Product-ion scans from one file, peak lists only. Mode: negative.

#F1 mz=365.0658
```text
(195.050, 100)
(223.045, 93)
(234.035, 57)
(237.060, 56)
(145.032, 48)
(179.048, 35)
(265.056, 33)
(321.048, 28)
(221.066, 27)
(251.041, 27)
(249.061, 26)
(210.035, 25)
(207.047, 24)
(209.062, 24)
```

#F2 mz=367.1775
```text
(287.234, 100)
(145.029, 97)
(173.025, 23)
(269.069, 21)
(269.217, 19)
(271.085, 18)
(169.030, 17)
(101.037, 14)
(195.049, 14)
(141.132, 13)
(145.009, 13)
(141.041, 12)
(297.068, 11)
(129.033, 11)
```

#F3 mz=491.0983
```text
(173.027, 100)
(145.032, 44)
(195.049, 12)
(271.083, 12)
(197.027, 10)
(282.074, 9)
(169.031, 8)
(325.061, 7)
(327.074, 6)
(297.061, 6)
(182.025, 6)
(211.044, 6)
(159.050, 6)
(299.075, 6)
```

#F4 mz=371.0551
```text
(145.032, 100)
(173.029, 43)
(271.083, 18)
(169.032, 15)
(297.065, 14)
(195.050, 12)
(101.040, 10)
(269.066, 8)
(141.038, 7)
(325.064, 4)
```

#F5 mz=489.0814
```text
(173.027, 100)
(145.031, 50)
(325.057, 26)
(297.059, 17)
(197.029, 13)
(271.084, 9)
(311.055, 8)
(355.070, 8)
(282.057, 8)
(199.043, 7)
(310.070, 7)
(169.031, 6)
(225.000, 6)
(382.053, 6)
```

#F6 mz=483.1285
```text
(174.033, 100)
(145.031, 16)
(173.027, 8)
(119.037, 5)
```

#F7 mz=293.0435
```text
(249.025, 100)
(166.045, 97)
(193.034, 63)
(194.039, 35)
(165.037, 32)
(138.049, 31)
(137.042, 9)
(183.017, 4)
```

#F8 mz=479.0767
```text
(173.030, 100)
(145.034, 84)
(277.056, 12)
(206.042, 8)
(290.029, 8)
(305.055, 6)
(234.040, 6)
(249.063, 5)
```

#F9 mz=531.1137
```text
(182.025, 100)
(194.025, 18)
(138.034, 14)
(173.027, 13)
(166.029, 8)
(145.031, 6)
```

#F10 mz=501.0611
```text
(384.092, 100)
(325.059, 88)
(356.094, 68)
(145.031, 68)
(297.072, 58)
(173.030, 58)
(324.052, 41)
(269.064, 34)
(412.099, 33)
(369.091, 24)
(429.091, 21)
(401.088, 20)
(353.057, 18)
(328.101, 14)
```

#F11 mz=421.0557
```text
(320.043, 100)
(236.059, 74)
(221.031, 73)
(264.052, 70)
(145.031, 52)
(247.053, 45)
(232.058, 37)
(220.058, 36)
(248.047, 35)
(193.071, 33)
(292.043, 27)
(222.036, 25)
(193.030, 25)
(261.061, 25)
```

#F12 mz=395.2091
```text
(124.992, 100)
(153.034, 97)
(169.035, 63)
(145.033, 51)
(141.036, 50)
(181.032, 48)
(209.029, 45)
(173.024, 33)
(183.020, 27)
(269.067, 23)
(229.856, 22)
(287.235, 22)
(102.933, 22)
(193.033, 17)
```

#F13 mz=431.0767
```text
(145.033, 100)
(173.029, 95)
(301.059, 4)
```

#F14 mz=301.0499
```text
(273.066, 100)
(168.029, 90)
(245.068, 77)
(177.123, 72)
(169.037, 63)
(125.043, 58)
(244.054, 44)
(301.054, 35)
(153.036, 25)
(113.044, 20)
```

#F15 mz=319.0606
```text
(247.083, 100)
(145.032, 27)
(101.041, 12)
(245.069, 12)
(169.038, 9)
(220.090, 5)
```

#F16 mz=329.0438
```text
(201.077, 100)
(273.064, 61)
(125.042, 60)
(245.066, 36)
(301.055, 30)
(329.047, 28)
(244.059, 22)
(153.041, 18)
(216.059, 13)
(169.027, 12)
(168.022, 11)
(145.032, 10)
(141.031, 6)
(256.053, 6)
```

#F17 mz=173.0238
```text
(173.027, 100)
(145.036, 15)
(145.027, 10)
(101.042, 5)
(145.192, 1)
```

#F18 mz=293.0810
```text
(249.063, 100)
(277.060, 31)
(183.019, 7)
(221.057, 4)
```

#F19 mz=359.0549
```text
(145.032, 100)
(173.027, 39)
```

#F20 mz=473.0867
```text
(173.027, 100)
(197.028, 57)
(145.031, 56)
(169.032, 55)
(355.070, 31)
(383.066, 22)
(141.036, 14)
(365.054, 12)
(282.072, 11)
(297.064, 10)
(311.078, 9)
(378.063, 5)
(327.075, 5)
```

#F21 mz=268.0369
```text
(117.032, 100)
(211.044, 56)
(183.044, 43)
(167.054, 40)
(107.015, 31)
(182.043, 21)
(155.055, 21)
(210.041, 18)
(116.027, 13)
(171.051, 12)
(154.041, 11)
(195.047, 10)
(150.003, 6)
(141.035, 6)
```

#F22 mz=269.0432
```text
(117.036, 100)
```

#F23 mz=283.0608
```text
(211.044, 100)
(107.015, 63)
(239.041, 55)
(117.035, 50)
(183.048, 42)
(268.046, 39)
(151.005, 35)
(167.052, 30)
(171.046, 24)
(195.048, 21)
(155.052, 12)
(267.035, 10)
(130.043, 8)
(210.042, 8)
```

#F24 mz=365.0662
```text
(210.038, 100)
(261.064, 47)
(235.047, 27)
(219.050, 18)
(182.041, 17)
(333.049, 17)
(223.048, 15)
(305.054, 12)
(218.042, 11)
(289.024, 10)
(249.062, 9)
(207.050, 9)
(303.039, 9)
(277.055, 9)
```

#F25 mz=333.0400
```text
(218.043, 100)
(233.064, 46)
(205.036, 43)
(195.049, 28)
(191.055, 27)
(234.035, 23)
(162.031, 22)
(248.052, 21)
(161.042, 19)
(149.041, 19)
(261.064, 19)
(190.048, 19)
(167.053, 18)
(217.040, 18)
```

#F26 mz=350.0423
```text
(210.040, 100)
(218.044, 81)
(261.058, 60)
(206.048, 57)
(182.046, 49)
(235.048, 41)
(223.045, 30)
(191.060, 29)
(195.049, 28)
(153.036, 22)
(179.053, 20)
(234.039, 20)
(167.060, 19)
(289.024, 17)
```

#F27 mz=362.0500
```text
(161.026, 100)
(137.026, 93)
(117.034, 88)
(218.016, 87)
(165.023, 66)
(121.030, 66)
(107.015, 61)
(189.023, 54)
(149.026, 46)
(145.029, 46)
(192.030, 42)
(148.038, 42)
(179.038, 41)
(191.028, 41)
```

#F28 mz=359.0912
```text
(271.077, 100)
(299.075, 24)
(285.051, 20)
(145.032, 18)
(169.037, 16)
(272.075, 13)
(301.055, 12)
(171.048, 11)
(101.041, 9)
(298.067, 9)
(141.040, 8)
(116.030, 7)
(195.038, 6)
(161.167, 5)
```

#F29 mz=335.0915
```text
(145.034, 100)
(245.068, 52)
(173.029, 45)
(273.065, 42)
(134.041, 41)
(183.018, 31)
(133.033, 21)
(171.050, 21)
(221.065, 19)
(232.062, 18)
(159.044, 15)
(292.823, 13)
(169.036, 12)
(108.024, 11)
```

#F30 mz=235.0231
```text
(179.038, 100)
(137.022, 80)
(158.929, 69)
(107.038, 57)
(163.005, 53)
(107.051, 49)
(136.018, 49)
(109.032, 33)
```

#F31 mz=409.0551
```text
(145.031, 100)
(179.038, 79)
(173.028, 72)
(235.029, 33)
(163.006, 17)
(163.042, 10)
(207.035, 9)
(192.010, 9)
(107.053, 7)
(137.025, 6)
(135.047, 6)
(161.027, 5)
```

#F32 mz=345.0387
```text
(245.067, 100)
(273.063, 26)
(169.031, 24)
(141.034, 13)
(168.023, 11)
(113.041, 7)
(260.049, 7)
(125.043, 6)
(217.071, 5)
(244.054, 5)
```

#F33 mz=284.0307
```text
(133.031, 100)
(107.013, 36)
```

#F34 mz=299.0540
```text
(133.029, 100)
(107.013, 93)
(227.042, 83)
(151.006, 82)
(211.041, 48)
(284.039, 47)
(183.047, 46)
(255.030, 46)
(199.051, 36)
(187.039, 19)
(132.027, 18)
(171.046, 16)
(155.054, 16)
(146.040, 11)
```

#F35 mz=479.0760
```text
(173.029, 100)
(145.032, 92)
(277.055, 13)
(290.031, 12)
(305.058, 11)
(206.047, 9)
(319.086, 9)
(249.058, 6)
(333.088, 5)
(235.055, 5)
(297.073, 5)
(416.111, 4)
(145.142, 4)
```

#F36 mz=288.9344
```text
(130.966, 100)
(114.989, 91)
(129.087, 25)
(102.972, 14)
```

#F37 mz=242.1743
```text
(242.190, 100)
```

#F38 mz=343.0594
```text
(297.063, 100)
(325.060, 51)
(194.038, 33)
(195.047, 32)
(271.082, 31)
(244.052, 16)
(216.062, 15)
(101.040, 15)
(145.034, 14)
(269.071, 13)
(268.057, 12)
(213.073, 8)
(210.092, 7)
(327.075, 7)
```

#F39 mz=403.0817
```text
(271.079, 100)
(283.084, 78)
(282.077, 76)
(101.043, 70)
(299.077, 65)
(145.037, 49)
(195.050, 44)
(255.096, 39)
(254.082, 33)
(269.067, 31)
(196.058, 30)
(169.035, 28)
(256.063, 28)
(223.050, 21)
```

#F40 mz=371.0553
```text
(145.032, 100)
(173.028, 41)
(271.084, 17)
(169.032, 15)
(297.063, 13)
(195.049, 11)
(101.039, 10)
(269.067, 8)
(141.036, 7)
```

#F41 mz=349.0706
```text
(219.051, 100)
(235.049, 87)
(263.039, 80)
(247.049, 76)
(305.053, 56)
(232.057, 44)
(291.036, 44)
(191.054, 43)
(207.046, 41)
(145.022, 38)
(234.038, 34)
(195.052, 32)
(260.050, 32)
(261.058, 31)
```

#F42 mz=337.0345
```text
(210.039, 100)
(193.031, 87)
(195.048, 83)
(183.016, 58)
(183.045, 44)
(169.029, 25)
(167.054, 24)
(238.032, 23)
(221.031, 21)
(197.035, 19)
(145.035, 17)
(137.039, 17)
(182.038, 16)
(165.044, 16)
```

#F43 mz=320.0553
```text
(205.058, 100)
(233.046, 94)
(192.045, 94)
(183.042, 73)
(155.051, 55)
(220.037, 54)
(208.043, 50)
(168.044, 45)
(249.050, 37)
(278.052, 33)
(207.042, 31)
(220.054, 29)
(232.040, 28)
(209.048, 27)
```

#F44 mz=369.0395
```text
(269.069, 100)
(341.054, 43)
(297.065, 42)
(201.077, 26)
(125.043, 22)
(193.033, 19)
(313.059, 18)
(169.034, 17)
(256.063, 16)
(284.054, 14)
(285.062, 10)
(181.038, 8)
(149.044, 8)
(213.077, 8)
```

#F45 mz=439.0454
```text
(295.083, 100)
(169.034, 79)
(265.075, 75)
(145.033, 56)
(293.069, 50)
(323.080, 49)
(173.028, 47)
(349.063, 44)
(367.070, 41)
(310.071, 38)
(321.065, 36)
(197.029, 27)
(141.038, 24)
(282.077, 23)
```

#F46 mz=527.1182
```text
(224.052, 100)
(321.048, 39)
(347.064, 21)
(350.049, 21)
(277.057, 19)
(364.067, 18)
(305.055, 17)
(249.057, 15)
(333.048, 12)
(252.047, 11)
(336.071, 11)
(319.069, 11)
(291.069, 10)
(237.023, 9)
```

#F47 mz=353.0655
```text
(123.046, 100)
(145.032, 80)
(167.038, 40)
(173.027, 37)
(137.026, 27)
(179.037, 22)
(163.007, 13)
(125.026, 11)
(109.031, 9)
(151.007, 6)
(107.013, 6)
(135.010, 6)
(151.042, 5)
```

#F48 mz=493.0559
```text
(327.077, 100)
(293.068, 67)
(353.055, 51)
(306.080, 49)
(269.071, 41)
(141.023, 34)
(322.076, 32)
(309.067, 31)
(339.071, 31)
(281.070, 28)
(337.062, 25)
(335.082, 25)
(297.067, 23)
(351.079, 22)
```

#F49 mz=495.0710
```text
(327.075, 100)
(141.020, 41)
(339.073, 26)
(269.066, 15)
(313.058, 14)
(322.071, 13)
(353.059, 12)
(293.069, 11)
(335.077, 11)
(326.060, 9)
(297.059, 8)
(310.078, 8)
(113.029, 6)
(311.080, 6)
```

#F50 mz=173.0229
```text
(117.028, 100)
(145.001, 82)
(101.037, 44)
```

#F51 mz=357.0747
```text
(285.061, 100)
(269.066, 89)
(297.062, 82)
(257.067, 63)
(313.060, 42)
(325.058, 26)
(241.078, 23)
(201.074, 17)
(145.033, 16)
(229.072, 10)
(310.071, 8)
(283.081, 8)
(311.080, 7)
(282.073, 6)
```

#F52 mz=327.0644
```text
(297.062, 100)
(269.069, 78)
(282.073, 48)
(325.060, 41)
(310.072, 39)
(284.052, 29)
(243.084, 28)
(241.072, 22)
(297.073, 22)
(254.074, 21)
(183.016, 19)
(271.082, 18)
(145.033, 17)
(184.019, 16)
```

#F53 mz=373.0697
```text
(297.062, 100)
(310.073, 76)
(283.081, 58)
(326.063, 58)
(284.061, 49)
(145.030, 47)
(282.075, 36)
(269.070, 35)
(271.084, 31)
(256.061, 24)
(325.064, 20)
(173.030, 15)
(273.065, 15)
(243.087, 15)
```

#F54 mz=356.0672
```text
(269.064, 100)
(297.061, 76)
(285.059, 57)
(313.058, 35)
(257.068, 29)
(201.077, 23)
(283.082, 22)
(325.056, 19)
(271.086, 19)
(286.076, 17)
(145.026, 13)
(243.088, 11)
(284.058, 11)
(230.074, 11)
```

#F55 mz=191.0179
```text
(111.007, 100)
(187.709, 14)
```

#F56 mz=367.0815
```text
(123.047, 100)
(167.040, 52)
(145.035, 32)
(173.031, 16)
(125.023, 12)
(149.068, 7)
(151.006, 7)
(107.055, 5)
(107.015, 5)
(171.054, 4)
```

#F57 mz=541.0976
```text
(124.016, 100)
(167.000, 89)
(378.047, 53)
(152.015, 52)
(139.006, 49)
(211.044, 43)
(237.025, 38)
(266.066, 27)
(350.051, 27)
(220.007, 24)
(192.010, 22)
(235.046, 20)
(294.058, 20)
(307.026, 19)
```

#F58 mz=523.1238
```text
(173.027, 100)
(145.031, 10)
(174.035, 7)
(186.035, 7)
```

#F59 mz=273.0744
```text
(229.057, 100)
(117.036, 80)
(187.045, 48)
(145.030, 42)
(137.028, 40)
(142.048, 35)
(170.046, 32)
(143.053, 32)
(141.036, 24)
(136.059, 21)
(133.026, 19)
(257.059, 16)
(171.049, 13)
(165.024, 11)
```

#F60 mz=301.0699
```text
(229.053, 100)
(145.032, 37)
(170.043, 34)
(117.034, 31)
(137.028, 23)
(118.044, 17)
(187.034, 16)
(185.068, 13)
(201.057, 8)
(142.041, 8)
(143.057, 7)
(257.053, 7)
(141.031, 7)
(171.047, 6)
```

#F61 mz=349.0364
```text
(153.035, 100)
(125.042, 81)
(234.038, 69)
(206.038, 48)
(191.046, 44)
(209.028, 40)
(181.032, 32)
(190.046, 21)
(177.042, 20)
(161.044, 17)
(193.058, 17)
(221.065, 16)
(233.067, 15)
(203.051, 12)
```

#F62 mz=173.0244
```text
(173.028, 100)
(145.034, 20)
(101.043, 4)
```

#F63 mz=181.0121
```text
(153.021, 100)
(153.049, 42)
(111.006, 22)
(136.995, 17)
```

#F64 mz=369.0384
```text
(145.033, 100)
(173.029, 35)
(101.044, 4)
```

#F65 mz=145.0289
```text
(101.043, 100)
```

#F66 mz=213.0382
```text
(153.024, 100)
(153.033, 66)
```

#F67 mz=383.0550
```text
(145.031, 100)
(169.031, 84)
(141.038, 44)
(173.027, 43)
(197.028, 25)
(113.040, 14)
(125.040, 8)
(268.051, 6)
(282.067, 5)
(310.076, 5)
(355.069, 4)
```

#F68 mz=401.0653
```text
(145.032, 100)
(173.028, 64)
(169.034, 61)
(159.047, 41)
(141.036, 32)
(197.029, 15)
(271.083, 13)
(187.043, 10)
(327.066, 10)
(113.041, 9)
(268.066, 8)
(282.069, 7)
(101.041, 7)
(297.069, 6)
```

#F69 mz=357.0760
```text
(285.060, 100)
(257.065, 72)
(297.062, 70)
(269.069, 60)
(313.058, 43)
(325.060, 29)
(241.072, 20)
(201.076, 10)
(145.031, 10)
(229.070, 10)
(341.049, 7)
(209.063, 5)
(212.062, 5)
(311.085, 5)
```

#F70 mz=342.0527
```text
(285.066, 100)
(269.067, 86)
(297.071, 82)
(257.068, 78)
(313.056, 28)
(201.081, 24)
(145.037, 19)
(297.052, 19)
(212.064, 15)
(325.061, 13)
(241.071, 12)
(257.056, 11)
(213.076, 10)
(212.082, 8)
```

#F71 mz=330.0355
```text
(203.039, 100)
(161.027, 76)
(185.023, 73)
(187.041, 73)
(288.033, 68)
(175.043, 67)
(243.034, 64)
(216.017, 63)
(133.033, 62)
(245.015, 60)
(201.020, 59)
(189.022, 57)
(231.034, 57)
(145.031, 55)
```

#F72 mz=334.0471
```text
(219.048, 100)
(234.035, 80)
(191.047, 66)
(206.037, 53)
(206.049, 35)
(179.053, 33)
(195.051, 32)
(247.041, 32)
(193.039, 30)
(178.044, 29)
(190.049, 27)
(162.059, 24)
(263.036, 23)
(218.040, 17)
```

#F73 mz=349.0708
```text
(234.042, 100)
(206.039, 75)
(219.048, 74)
(263.039, 58)
(247.056, 58)
(319.029, 42)
(190.047, 34)
(194.048, 27)
(291.031, 25)
(191.051, 25)
(179.052, 24)
(277.056, 22)
(334.061, 21)
(305.052, 19)
```

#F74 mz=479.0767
```text
(353.056, 100)
(269.068, 72)
(325.062, 69)
(297.065, 47)
(322.073, 41)
(313.058, 28)
(172.992, 24)
(294.212, 20)
(295.083, 19)
(339.064, 18)
(315.069, 17)
(367.067, 14)
(341.086, 14)
(138.915, 14)
```

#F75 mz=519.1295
```text
(342.063, 100)
(313.058, 72)
(300.085, 47)
(357.087, 46)
(297.064, 46)
(285.062, 21)
(286.072, 18)
(311.080, 17)
(269.066, 16)
(356.077, 16)
(327.072, 16)
(341.053, 12)
(299.078, 12)
(325.059, 10)
```

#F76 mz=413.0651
```text
(145.032, 100)
(169.033, 97)
(173.027, 81)
(197.027, 40)
(141.036, 29)
(367.069, 15)
(295.077, 14)
(310.071, 13)
(355.065, 13)
(282.079, 12)
(297.069, 10)
(323.082, 9)
(268.068, 8)
(365.054, 7)
```

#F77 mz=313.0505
```text
(201.077, 100)
(228.065, 49)
(125.044, 42)
(153.040, 39)
(256.060, 33)
(284.053, 32)
(269.066, 29)
(183.018, 15)
(200.069, 8)
(241.068, 7)
(213.063, 7)
(119.055, 5)
(255.061, 5)
```

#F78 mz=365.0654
```text
(195.051, 100)
(223.045, 85)
(145.034, 70)
(237.065, 39)
(234.034, 37)
(223.029, 33)
(179.057, 26)
(247.057, 26)
(276.049, 22)
(221.067, 22)
(277.054, 19)
(204.012, 18)
(307.026, 17)
(220.060, 17)
```

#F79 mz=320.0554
```text
(192.049, 100)
(220.045, 80)
(232.047, 65)
(205.056, 52)
(208.044, 33)
(304.036, 25)
(260.042, 25)
(188.056, 21)
(278.053, 21)
(183.045, 21)
(155.046, 21)
(218.065, 20)
(164.056, 17)
(249.048, 17)
```

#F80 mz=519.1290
```text
(342.062, 100)
(313.059, 62)
(297.063, 54)
(300.085, 49)
(357.087, 46)
(327.074, 19)
(286.069, 18)
(269.068, 16)
(311.078, 16)
(356.077, 15)
(341.054, 12)
(325.058, 11)
(285.063, 10)
(339.074, 10)
```

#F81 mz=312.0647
```text
(183.016, 100)
(283.069, 96)
(119.051, 29)
(101.040, 23)
(255.081, 14)
(126.039, 6)
(156.047, 6)
(198.054, 5)
(226.068, 4)
(227.080, 4)
```

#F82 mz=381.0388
```text
(269.069, 100)
(297.057, 56)
(268.053, 38)
(225.078, 38)
(240.064, 37)
(324.066, 33)
(253.072, 30)
(281.065, 24)
(324.042, 24)
(309.056, 15)
(166.020, 12)
(254.070, 11)
(165.041, 11)
(296.052, 11)
```

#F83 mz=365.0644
```text
(195.040, 100)
(223.045, 95)
(237.058, 56)
(234.030, 53)
(145.032, 44)
(179.054, 37)
(207.050, 31)
(321.046, 31)
(265.055, 30)
(232.057, 30)
(221.064, 26)
(251.041, 26)
(249.051, 23)
(277.045, 21)
```

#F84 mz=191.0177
```text
(111.010, 100)
(129.022, 5)
```

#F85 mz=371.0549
```text
(145.029, 100)
(173.027, 41)
(271.082, 16)
(169.033, 15)
(297.063, 13)
(195.051, 11)
(101.040, 9)
(269.068, 8)
(141.032, 6)
(129.036, 4)
```

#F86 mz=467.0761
```text
(452.067, 100)
(395.073, 93)
(133.031, 72)
(318.025, 57)
(234.036, 51)
(368.078, 38)
(351.078, 38)
(262.032, 30)
(379.074, 29)
(339.071, 26)
(323.086, 25)
(206.044, 24)
(290.033, 23)
(424.077, 20)
```

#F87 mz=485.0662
```text
(384.088, 100)
(413.091, 100)
(356.092, 77)
(457.085, 30)
(412.087, 17)
(328.094, 14)
(373.088, 12)
(401.100, 11)
(357.103, 9)
(253.070, 9)
(396.095, 8)
(402.095, 8)
(457.113, 8)
(369.098, 7)
```

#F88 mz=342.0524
```text
(297.060, 100)
(269.069, 81)
(325.060, 51)
(285.066, 42)
(201.072, 20)
(313.057, 14)
(241.075, 11)
(212.065, 10)
(257.065, 10)
(284.065, 5)
(313.119, 5)
(297.119, 5)
(296.064, 4)
(297.278, 4)
```

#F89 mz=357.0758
```text
(297.066, 100)
(325.060, 97)
(269.064, 68)
(285.068, 61)
(313.055, 48)
(241.069, 21)
(257.068, 19)
(145.038, 14)
(341.063, 13)
(201.071, 9)
(229.075, 7)
(341.046, 6)
(212.063, 5)
(258.070, 5)
```

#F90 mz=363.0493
```text
(195.049, 100)
(248.053, 42)
(223.046, 39)
(219.052, 31)
(169.030, 17)
(251.043, 17)
(167.054, 15)
(191.052, 14)
(145.034, 14)
(203.049, 13)
(247.045, 10)
(232.057, 7)
(275.042, 6)
(164.066, 5)
```

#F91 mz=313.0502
```text
(201.074, 100)
(153.039, 65)
(313.048, 60)
(125.039, 56)
(228.058, 38)
(269.062, 30)
(256.065, 25)
(284.068, 14)
(285.062, 12)
(183.016, 10)
(212.063, 7)
(241.070, 4)
(200.067, 4)
```
